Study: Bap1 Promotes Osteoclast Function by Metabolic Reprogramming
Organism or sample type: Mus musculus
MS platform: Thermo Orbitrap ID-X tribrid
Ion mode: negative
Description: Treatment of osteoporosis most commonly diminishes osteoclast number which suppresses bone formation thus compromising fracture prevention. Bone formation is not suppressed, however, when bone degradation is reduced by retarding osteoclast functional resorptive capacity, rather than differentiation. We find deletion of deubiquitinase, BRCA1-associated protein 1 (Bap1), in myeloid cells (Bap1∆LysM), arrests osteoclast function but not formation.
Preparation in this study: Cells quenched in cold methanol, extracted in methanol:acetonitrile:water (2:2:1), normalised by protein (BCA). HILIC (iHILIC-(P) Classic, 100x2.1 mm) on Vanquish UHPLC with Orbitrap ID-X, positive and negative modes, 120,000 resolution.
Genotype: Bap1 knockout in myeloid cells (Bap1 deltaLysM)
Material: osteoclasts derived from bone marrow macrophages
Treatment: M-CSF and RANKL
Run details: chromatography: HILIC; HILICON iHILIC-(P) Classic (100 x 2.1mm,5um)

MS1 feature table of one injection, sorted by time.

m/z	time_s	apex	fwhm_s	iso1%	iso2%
239.140	388	2.5e3	22	-	-
354.994	388	2.4e3	7	-	-
159.077	388	2.3e3	7	-	-
157.050	388	2.1e3	32	-	-
101.036	388	2.1e3	29	-	-
148.061	388	2.0e3	18	-	-
94.013	388	1.6e3	30	-	-
242.176	388	1.6e3	36	-	-
107.050	388	1.5e3	14	-	-
187.061	388	1.3e3	21	-	-
201.099	390	3.8e4	9	-	-
112.052	390	2.8e4	18	-	-
239.034	390	1.7e4	7	-	-
173.093	390	1.5e4	7	-	-
189.052	390	1.4e4	9	-	-
300.049	390	1.3e4	13	-	-
229.012	390	1.2e4	7	-	-
96.977	390	9.1e3	5	-	-
140.012	390	8.5e3	9	-	-
97.041	390	8.3e3	42	-	-
152.996	390	7.9e3	9	-	-
215.046	390	7.7e3	7	-	-
194.906	390	7.2e3	16	-	-
313.035	390	5.4e3	7	-	-
404.108	390	5.2e3	9	-	-
160.949	390	3.0e3	18	-	-
173.082	390	2.9e3	18	-	-
105.019	390	2.5e3	9	-	-
238.109	390	1.9e3	22	-	-
103.999	390	1.7e3	22	-	-
111.056	390	1.5e3	23	-	-
171.041	392	2.7e4	7	-	-
324.050	392	9.6e3	7	-	-
160.025	392	7.1e3	25	-	-
94.983	392	3.9e3	22	-	-
122.907	394	1.1e4	9	-	-
182.997	394	6.7e3	7	-	-
140.917	394	5.7e3	7	-	-
196.895	396	2.3e4	18	-	-
307.114	396	1.8e4	12	-	-
405.093	396	1.1e4	11	-	-
507.976	396	9.8e3	7	-	-
118.951	396	7.5e3	29	-	-
475.992	396	3.5e3	14	-	-
307.116	397	1.3e4	9	-	-
176.932	397	1.3e4	9	-	-
405.089	397	8.4e3	11	-	-
225.099	397	6.2e3	9	-	-
439.088	397	4.0e3	12	-	-
78.957	397	3.9e3	12	-	-
96.972	399	3.2e4	18	-	-
610.803	399	1.9e4	16	-	-
412.880	399	1.4e4	16	-	-
194.954	399	1.3e4	12	-	-
292.935	399	1.3e4	11	-	-
292.938	399	1.1e4	9	-	-
334.881	399	9.5e3	18	-	-
96.975	399	7.7e3	16	-	-
510.856	399	6.7e3	14	-	-
176.931	399	6.4e3	7	-	-
496.867	399	4.9e3	11	-	-
304.527	399	3.6e3	7	-	-
160.930	399	3.6e3	11	-	-
194.965	399	3.3e3	11	-	-
194.927	399	3.0e3	12	-	-
97.256	399	2.5e3	19	-	-
142.975	399	2.0e3	14	-	-
488.874	401	4.7e4	12	-	-
586.848	401	2.6e4	12	-	-
80.963	401	2.1e4	12	-	-
684.835	401	1.5e4	9	-	-
306.077	401	1.4e4	16	-	-
173.495	401	1.3e4	11	-	-
512.819	401	1.3e4	16	-	-
412.884	401	1.3e4	16	-	-
178.940	401	1.1e4	12	-	-
314.906	401	1.1e4	16	-	-
414.848	401	1.0e4	14	-	-
236.903	401	1.0e4	14	-	-
510.862	401	9.1e3	12	-	-
610.793	401	8.8e3	16	-	-
392.906	401	8.7e3	7	-	-
176.940	401	8.2e3	9	-	-
140.976	401	7.7e3	14	-	-
198.918	401	6.9e3	18	-	-
608.839	401	6.9e3	12	-	-
73.232	401	5.6e3	11	-	-
73.231	401	4.7e3	11	-	-
537.762	401	2.9e3	11	-	-
96.684	401	2.6e3	18	-	-
586.857	403	3.2e4	9	-	-
174.947	403	2.1e4	16	-	-
292.913	403	1.9e4	12	-	-
96.973	403	1.9e4	9	-	-
512.826	403	1.6e4	16	-	-
254.913	403	1.2e4	14	-	-
156.946	403	9.3e3	14	-	-
334.878	403	8.1e3	18	-	-
134.943	403	7.5e3	16	-	-
382.552	403	7.3e3	7	-	-
414.843	403	6.3e3	14	-	-
194.938	403	5.4e3	14	-	-
644.911	403	4.7e3	12	-	-
177.940	403	3.1e3	12	-	-
496.859	403	2.9e3	12	-	-
272.934	403	2.9e3	14	-	-
292.946	403	2.6e3	7	-	-
165.019	403	2.3e3	12	-	-
78.954	403	1.6e3	19	-	-
132.946	404	2.3e4	16	-	-
292.933	404	1.5e4	12	-	-
176.941	404	6.4e3	12	-	-
300.050	404	3.7e3	16	-	-
398.885	404	3.5e3	11	-	-
417.939	404	1.8e3	12	-	-
194.953	406	2.0e4	14	-	-
216.928	406	1.8e4	18	-	-
96.974	406	1.4e4	16	-	-
67.342	406	1.3e4	9	-	-
163.025	406	1.3e4	11	-	-
173.496	406	1.2e4	25	-	-
303.035	406	9.2e3	9	-	-
704.055	406	7.7e3	9	-	-
405.980	406	7.7e3	7	-	-
67.343	406	7.4e3	11	-	-
96.976	406	7.0e3	12	-	-
503.962	406	6.9e3	7	-	-
96.964	406	6.5e3	16	-	-
429.061	406	5.6e3	9	-	-
96.979	406	4.6e3	19	-	-
273.039	406	4.3e3	12	-	-
67.342	406	3.8e3	9	-	-
429.055	406	3.5e3	7	-	-
243.028	406	3.1e3	7	-	-
96.987	406	2.2e3	18	-	-
210.028	408	3.0e4	11	-	-
405.984	408	1.6e4	7	-	-
230.991	408	1.1e4	14	-	-
481.056	408	5.6e3	7	54	-
180.952	408	5.3e3	37	-	-
334.125	408	4.2e3	7	-	-
308.058	408	3.8e3	23	-	-
531.923	410	9.3e3	7	-	-
433.944	410	8.4e3	9	-	-
347.040	410	7.4e3	11	-	-
629.899	410	4.3e3	7	-	-
201.052	410	4.0e3	11	-	-
133.019	410	3.4e3	11	-	-
192.018	410	2.6e3	11	-	-
320.370	410	1.7e3	7	-	-
672.942	411	6.7e3	5	-	-
222.062	411	4.9e3	13	-	-
125.024	411	4.3e3	13	-	-
290.099	411	1.9e3	9	-	-
99.008	411	1.4e3	9	-	-
246.548	411	1.3e3	9	-	-
68.127	413	1.6e4	9	-	-
335.966	413	1.3e4	11	-	-
161.045	413	1.2e4	16	-	-
219.978	413	1.1e4	9	-	-
239.077	413	1.0e4	13	-	-
277.033	413	6.0e3	9	-	-
260.089	413	5.0e3	18	-	-
574.964	413	4.0e3	7	-	-
672.932	413	3.1e3	7	-	-
809.085	413	2.8e3	5	-	-
225.061	413	2.5e3	11	-	-
217.989	413	1.9e3	9	-	-
219.062	413	1.8e3	11	-	-
711.120	415	2.8e4	9	16	-
711.110	415	2.8e4	9	27	-
124.007	415	2.5e4	13	-	-
306.067	415	2.5e4	9	-	-
281.031	415	2.5e4	7	-	-
290.088	415	1.8e4	9	-	-
68.128	415	1.1e4	7	-	-
133.011	415	6.2e3	7	-	-
754.163	415	5.7e3	7	-	-
259.971	415	5.1e3	13	-	-
152.002	415	4.5e3	33	-	-
68.127	415	4.3e3	11	-	-
68.239	415	3.5e3	9	-	-
379.008	415	3.4e3	9	-	-
136.962	415	2.8e3	38	-	-
747.268	415	2.4e3	25	-	-
221.984	415	2.3e3	45	-	-
141.009	415	1.7e3	9	-	-
68.238	415	1.4e3	7	-	-
321.063	415	1.3e3	7	-	-
229.012	417	1.4e4	11	-	-
152.986	417	9.1e3	14	-	-
140.008	417	5.0e3	7	-	-
228.063	417	4.6e3	11	-	-
231.028	417	4.1e3	9	-	-
306.568	417	3.5e3	11	-	-
71.014	417	3.5e3	23	-	-
246.073	417	3.1e3	13	-	-
426.163	417	2.7e3	9	-	-
635.125	417	2.4e3	9	-	-
161.994	417	2.4e3	11	-	-
467.092	417	1.8e3	11	-	-
254.034	417	1.7e3	14	-	-
146.009	417	1.4e3	9	-	-
324.529	419	2.2e4	9	-	-
650.068	419	5.0e3	13	-	-
463.064	419	4.5e3	7	-	-
420.022	421	1.6e4	7	13	-
91.030	421	1.4e4	23	-	-
223.987	421	1.1e4	14	-	-
326.066	421	9.0e3	9	-	-
179.997	421	3.5e3	13	-	-
188.056	421	3.2e3	14	-	-
132.929	421	2.8e3	33	-	-
399.047	421	2.3e3	7	-	-
99.008	421	1.6e3	18	-	-
217.980	421	1.3e3	14	-	-
266.034	422	3.1e4	13	8	-
83.025	422	2.6e4	7	-	-
124.007	422	2.1e4	26	-	-
237.125	422	4.5e3	59	-	-
567.043	422	4.2e3	9	-	-
93.019	422	4.1e3	9	-	-
144.066	422	3.3e3	50	-	-
259.013	422	2.6e3	11	-	-
164.035	422	2.6e3	42	-	-
160.518	422	2.5e3	9	-	-
222.044	422	2.0e3	13	-	-
170.082	422	2.0e3	44	-	-
344.026	422	1.9e3	7	-	-
129.092	422	1.5e3	76	-	-
131.036	422	1.3e3	72	-	-
853.053	424	3.7e4	7	27	-
290.968	424	3.3e4	9	-	-
74.025	424	2.5e4	61	-	-
87.009	424	1.7e4	11	-	-
91.040	424	9.5e3	20	-	-
173.497	424	9.4e3	13	-	-
102.020	424	9.1e3	179	-	-
125.899	424	8.9e3	99	-	-
567.038	424	8.1e3	5	-	-
621.975	424	7.6e3	9	-	-
143.035	424	7.4e3	48	-	-
106.507	424	5.8e3	9	-	-
308.099	424	5.7e3	37	-	-
749.076	424	5.6e3	7	-	-
106.506	424	5.2e3	9	-	-
187.098	424	4.5e3	61	-	-
170.997	424	3.3e3	29	-	-
130.041	424	2.9e3	18	-	-
154.087	424	2.8e3	85	-	-
207.015	424	2.4e3	13	-	-
140.917	424	2.0e3	26	-	-
228.205	424	1.9e3	33	-	-
69.009	424	1.8e3	13	-	-
280.236	424	1.8e3	16	-	-
135.971	424	1.7e3	14	-	-
227.129	424	1.6e3	28	-	-
140.046	424	1.6e3	48	-	-
271.228	424	1.4e3	30	-	-
251.041	426	3.1e4	9	7	-
448.004	426	2.6e4	9	14	-
362.051	426	2.0e4	9	9	-
155.002	426	1.4e4	85	-	-
95.980	426	1.4e4	27	-	-
495.102	426	1.1e4	7	30	-
466.002	426	1.0e4	9	-	-
430.206	426	9.0e3	9	-	-
504.000	426	8.6e3	9	-	-
96.977	426	8.3e3	35	-	-
746.280	426	6.6e3	7	-	-
118.051	426	5.5e3	293	-	-
199.170	426	5.1e3	59	-	-
74.991	426	3.5e3	11	-	-
221.155	426	2.8e3	52	-	-
565.952	426	2.8e3	7	-	-
118.030	426	2.7e3	39	-	-
77.014	426	2.5e3	22	-	-
379.093	426	2.4e3	11	-	-
169.087	426	2.1e3	22	-	-
133.052	426	2.1e3	20	-	-
238.109	426	2.1e3	37	-	-
236.988	426	2.1e3	16	-	-
463.978	426	2.1e3	7	-	-
298.024	426	1.9e3	14	-	-
122.036	426	1.9e3	37	-	-
148.061	426	1.6e3	72	-	-
74.026	426	1.5e3	18	-	-
138.056	426	1.5e3	29	-	-
156.030	426	1.4e3	63	-	-
167.058	426	1.4e3	35	-	-
307.080	426	1.4e3	22	-	-
177.067	426	1.3e3	24	-	-
274.873	426	1.3e3	16	-	-
75.009	428	1.9e4	18	-	-
236.024	428	1.7e4	13	-	-
337.082	428	1.4e4	9	-	-
80.965	428	1.2e4	224	-	-
156.946	428	9.9e3	36	-	-
480.566	428	8.7e3	9	43	-
95.025	428	6.5e3	298	-	-
545.983	428	6.4e3	9	-	-
147.030	428	6.2e3	46	-	-
241.012	428	4.9e3	7	-	-
105.019	428	4.1e3	14	-	-
360.141	428	3.7e3	9	-	-
411.018	428	3.5e3	11	-	-
257.240	428	3.4e3	33	-	-
169.098	428	3.0e3	52	-	-
244.059	428	2.8e3	22	-	-
308.045	428	2.7e3	13	-	-
154.062	428	2.5e3	26	-	-
144.057	428	2.4e3	7	-	-
120.067	428	2.2e3	67	-	-
242.176	428	1.8e3	35	-	-
103.004	428	1.7e3	33	-	-
68.996	428	1.5e3	46	-	-
104.035	428	1.4e3	48	-	-
224.983	428	1.4e3	13	-	-
112.004	428	1.4e3	30	-	-
173.118	428	1.3e3	24	-	-
93.001	429	1.3e4	20	-	-
98.967	429	8.0e3	46	-	-
141.021	429	3.8e3	76	-	-
116.934	429	3.6e3	92	-	-
746.287	429	3.3e3	11	-	-
312.694	429	2.9e3	7	-	-
560.141	429	2.9e3	9	-	-
158.046	429	2.5e3	13	-	-
239.140	429	2.3e3	24	-	-
104.025	429	2.1e3	46	-	-
174.986	429	2.1e3	24	-	-
131.091	429	1.8e3	33	-	-
153.030	429	1.8e3	67	-	-
172.063	429	1.8e3	24	-	-
199.134	429	1.7e3	33	-	-
169.062	429	1.6e3	54	-	-
136.051	429	1.6e3	31	-	-
215.056	429	1.4e3	30	-	-
153.067	429	1.3e3	35	-	-
189.052	431	1.6e4	13	-	-
261.038	431	1.5e4	9	-	-
469.545	431	1.4e4	11	38	-
145.062	431	2.6e3	29	-	-
232.130	431	2.6e3	7	-	-
176.020	431	1.9e3	7	-	-
117.056	431	1.4e3	56	-	-
166.054	433	2.7e4	39	-	-
121.041	433	1.7e4	39	-	-
91.030	433	1.6e4	7	8	-
346.125	433	3.9e3	9	-	-
252.925	433	3.6e3	15	-	-
260.125	433	2.6e3	17	-	-
651.099	433	2.6e3	9	-	-
336.062	433	2.6e3	8	-	-
449.152	433	2.3e3	11	-	-
152.046	433	1.5e3	30	-	-
98.025	435	2.7e4	71	-	-
116.035	435	2.4e4	19	-	-
116.928	435	1.3e4	17	-	-
503.163	435	9.7e3	13	23	-
266.088	435	5.7e3	13	-	-
172.958	435	4.7e3	52	-	-
304.034	435	3.8e3	9	-	-
296.056	435	3.5e3	9	-	-
250.057	435	3.2e3	9	-	-
122.907	435	2.6e3	48	-	-
372.116	435	2.5e3	19	-	-
134.895	435	1.8e3	63	-	-
331.072	435	1.6e3	63	-	-
325.045	435	1.5e3	8	-	-
159.031	435	1.3e3	15	-	-
109.029	435	1.3e3	13	-	-
160.025	437	6.2e3	18	-	-
168.991	437	5.4e3	9	-	-
398.131	437	3.1e3	9	-	-
234.914	437	3.1e3	17	-	-
467.035	437	3.0e3	8	-	-
174.041	437	2.5e3	29	-	-
235.954	437	2.1e3	11	-	-
93.001	439	1.5e4	11	-	-
289.033	439	1.2e4	11	-	-
194.906	439	1.1e4	34	-	-
535.037	439	1.0e4	9	-	-
453.076	439	8.8e3	8	-	-
168.981	439	8.1e3	11	-	-
114.936	439	6.7e3	19	-	-
530.174	439	6.6e3	8	-	-
221.060	439	6.4e3	9	-	-
132.030	439	4.9e3	28	-	-
214.833	439	3.5e3	21	-	-
212.835	439	3.2e3	41	-	-
241.060	439	2.2e3	8	-	-
103.999	439	2.1e3	65	-	-
199.098	439	2.1e3	72	-	-
344.110	439	1.6e3	17	-	-
272.884	439	1.5e3	13	-	-
156.041	439	1.5e3	41	-	-
325.184	439	1.4e3	56	-	-
259.119	439	1.3e3	61	-	-
162.031	439	1.3e3	19	-	-
